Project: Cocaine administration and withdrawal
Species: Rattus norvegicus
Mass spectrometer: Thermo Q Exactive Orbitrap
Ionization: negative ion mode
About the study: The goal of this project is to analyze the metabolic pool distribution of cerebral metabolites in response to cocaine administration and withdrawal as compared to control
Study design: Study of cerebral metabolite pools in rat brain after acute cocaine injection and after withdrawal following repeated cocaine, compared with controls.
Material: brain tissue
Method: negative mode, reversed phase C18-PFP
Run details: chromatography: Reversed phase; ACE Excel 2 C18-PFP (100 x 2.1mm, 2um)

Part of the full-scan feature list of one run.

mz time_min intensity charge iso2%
364.2 3.77 6.9e3 - -
241.1 3.77 2.2e4 - -
802.2 3.77 2.1e4 - -
641.7 3.77 1.2e4 1 -
973.8 3.80 2.7e4 - -
980.4 3.80 1.1e4 - -
969.3 3.81 4.6e4 1 13
491.7 3.81 1.4e4 - -
980.1 3.81 8.9e3 1 -
434.4 3.81 6.2e3 1 -
820.1 3.82 5.0e4 - -
789.5 3.82 7.1e3 - -
764.5 3.82 8.1e3 1 -
228.2 3.82 7.5e3 - -
936.1 3.83 8.4e3 - -
665.7 3.84 4.9e4 - -
887.8 3.84 3.7e4 - -
532.4 3.84 1.2e4 1 -
558.6 3.84 6.1e3 - -
821.7 3.85 1.7e4 1 -
888.3 3.85 1.6e4 1 19
698.3 3.85 1.6e4 - -
281.2 3.85 1.6e4 1 -
999.7 3.85 6.7e3 - -
987.4 3.86 3.6e4 - -
998.4 3.86 1.0e4 - -
494.2 3.86 8.0e3 - -
364.2 3.87 1.8e4 1 -
999.2 3.87 1.6e4 - -
637.3 3.87 1.1e4 1 -
927.4 3.87 1.1e4 - -
249.0 3.87 7.8e3 - -
772.1 3.87 6.2e3 - -
762.5 3.87 5.0e4 - -
609.9 3.87 4.8e4 - -
317.2 3.87 8.0e3 - -
599.1 3.87 6.7e3 - -
570.3 3.88 1.4e4 1 27
363.2 3.88 9.8e3 - -
744.7 3.88 7.7e3 - -
477.4 3.89 3.3e4 1 -
650.4 3.89 1.5e4 - -
813.2 3.89 1.4e4 1 -
346.2 3.89 1.4e4 1 -
995.4 3.89 6.5e3 - -
499.3 3.89 6.3e3 - -
697.8 3.90 1.3e4 - -
930.7 3.90 1.0e4 - -
650.9 3.90 8.5e3 - -
430.4 3.90 8.2e3 - -
994.8 3.91 1.6e4 1 -
493.5 3.91 8.0e3 - -
250.7 3.91 1.1e4 - -
797.5 3.91 9.2e3 - -
994.5 3.91 7.8e3 1 -
931.2 3.91 6.0e3 - -
269.1 3.92 4.3e4 1 -
647.8 3.92 4.0e4 1 -
863.9 3.92 3.3e4 - -
614.7 3.92 1.1e4 - -
373.3 3.92 8.4e3 - -
592.9 3.92 7.4e3 - -
809.7 3.92 6.9e3 - -
647.6 3.93 3.2e4 1 -
863.6 3.93 2.2e4 - -
781.7 3.93 1.8e4 - -
692.4 3.93 1.2e4 1 -
309.1 3.93 7.0e3 - -
586.2 3.94 2.1e4 1 -
852.9 3.95 1.9e4 1 -
679.7 3.95 1.3e4 - -
907.2 3.96 3.2e4 1 6
554.1 3.96 1.5e4 1 -
992.4 3.96 1.1e4 1 -
991.8 3.96 3.5e4 1 12
738.9 3.96 1.5e4 1 -
731.1 3.96 8.1e3 - -
544.1 3.96 7.8e3 - -
636.9 3.96 6.6e3 - -
629.6 3.96 6.5e3 - -
411.3 3.96 6.3e3 - -
265.0 3.97 1.7e4 1 22
975.0 3.97 1.0e4 - -
843.3 3.97 7.7e3 - -
274.2 3.99 1.8e4 1 -
242.2 3.99 1.5e4 - -
862.6 4.00 6.7e3 1 -
444.3 4.00 1.1e4 1 -
298.2 4.00 1.0e4 1 -
958.7 4.01 1.0e4 1 -
896.9 4.01 9.5e3 1 -
225.2 4.01 8.3e3 - -
557.4 4.01 7.1e3 - -
766.4 4.03 3.7e4 1 -
766.9 4.04 1.8e4 - -
574.3 4.04 9.0e3 1 -
282.2 4.04 6.4e3 - -
757.8 4.04 1.4e4 - -
883.6 4.04 1.1e4 1 -
442.3 4.05 1.4e4 1 -
568.0 4.05 9.2e3 1 -
909.7 4.05 6.9e3 1 -
940.0 4.05 6.9e3 - -
332.1 4.06 2.1e4 1 19
940.8 4.06 9.4e3 - -
794.6 4.06 7.8e3 - -
806.7 4.07 7.0e3 - -
733.5 4.07 6.6e3 - -
253.1 4.08 1.2e4 1 -
317.2 4.08 8.6e3 - -
204.1 4.08 7.3e3 - -
565.8 4.08 6.8e3 - -
715.4 4.08 6.2e3 - -
410.3 4.08 1.8e4 1 -
738.8 4.08 8.3e3 1 -
228.7 4.08 6.3e3 - -
155.2 4.09 1.7e4 - -
271.2 4.10 2.0e4 - -
895.2 4.10 7.7e3 - -
313.2 4.10 6.8e3 - -
614.8 4.10 1.1e4 - -
571.2 4.10 1.0e4 1 -
552.3 4.10 9.5e3 1 -
985.1 4.10 8.0e3 - -
983.4 4.10 7.6e3 - -
531.3 4.11 3.5e4 1 18
828.6 4.11 1.8e4 1 -
321.1 4.11 1.2e4 1 -
592.9 4.11 1.1e4 - -
643.0 4.11 6.1e3 - -
444.3 4.12 3.7e4 - -
930.2 4.13 1.1e4 1 27
793.0 4.13 1.0e4 - -
770.9 4.13 8.3e3 - -
637.2 4.13 7.2e3 - -
297.2 4.13 6.5e3 - -
594.2 4.13 2.2e4 1 16
274.1 4.13 1.9e4 - -
141.1 4.13 1.4e4 1 -
701.2 4.13 1.3e4 - -
442.3 4.13 1.0e4 1 -
305.2 4.13 9.4e3 - -
616.1 4.13 9.1e3 1 27
700.5 4.13 8.5e3 - -
145.0 4.14 9.3e3 - -
332.2 4.15 8.3e3 - -
939.3 4.15 7.0e3 - -
294.1 4.15 6.6e3 - -
768.6 4.15 6.0e3 - -
410.3 4.16 1.9e4 - -
127.0 4.17 6.7e3 - -
466.3 4.17 1.4e4 1 -
589.3 4.18 1.1e4 - -
415.3 4.18 1.0e4 - -
250.8 4.18 9.5e3 - -
196.1 4.18 8.4e3 - -
502.3 4.18 6.8e3 1 -
528.4 4.18 6.2e3 - -
791.4 4.19 3.7e4 - -
281.1 4.19 1.4e4 - -
314.3 4.19 6.7e3 - -
792.0 4.20 1.4e4 - -
471.4 4.21 2.5e4 1 15
539.2 4.21 7.6e3 1 -
385.1 4.21 1.7e4 1 -
468.4 4.21 7.5e3 - -
446.3 4.22 4.7e4 1 7
493.3 4.22 6.1e3 1 -
307.3 4.24 8.6e3 - -
436.2 4.24 7.0e3 - -
414.3 4.25 2.9e4 - -
434.1 4.25 1.0e4 - -
395.2 4.26 4.1e4 1 12
804.0 4.26 2.4e4 - -
602.6 4.26 1.4e4 1 -
413.3 4.26 1.1e4 - -
676.5 4.26 9.6e3 1 -
348.2 4.26 7.0e3 - -
804.5 4.27 1.2e4 - -
987.0 4.27 1.0e4 1 -
989.1 4.28 6.1e3 - -
281.2 4.29 2.9e4 1 -
987.4 4.29 1.1e4 - -
431.3 4.29 1.1e4 - -
986.5 4.29 1.1e4 - -
378.3 4.29 7.6e3 - -
269.2 4.30 6.2e3 - -
251.0 4.30 6.2e3 - -
549.4 4.31 3.7e4 1 10
347.3 4.32 1.3e4 - -
471.3 4.32 1.1e4 - -
539.2 4.32 6.7e3 1 -
299.2 4.33 1.3e4 - -
487.3 4.33 1.4e4 1 21
314.1 4.33 1.0e4 - -
404.3 4.33 8.1e3 - -
395.3 4.34 8.8e3 - -
161.0 4.34 6.2e3 - -
423.3 4.35 1.9e4 1 -
397.3 4.35 9.3e3 - -
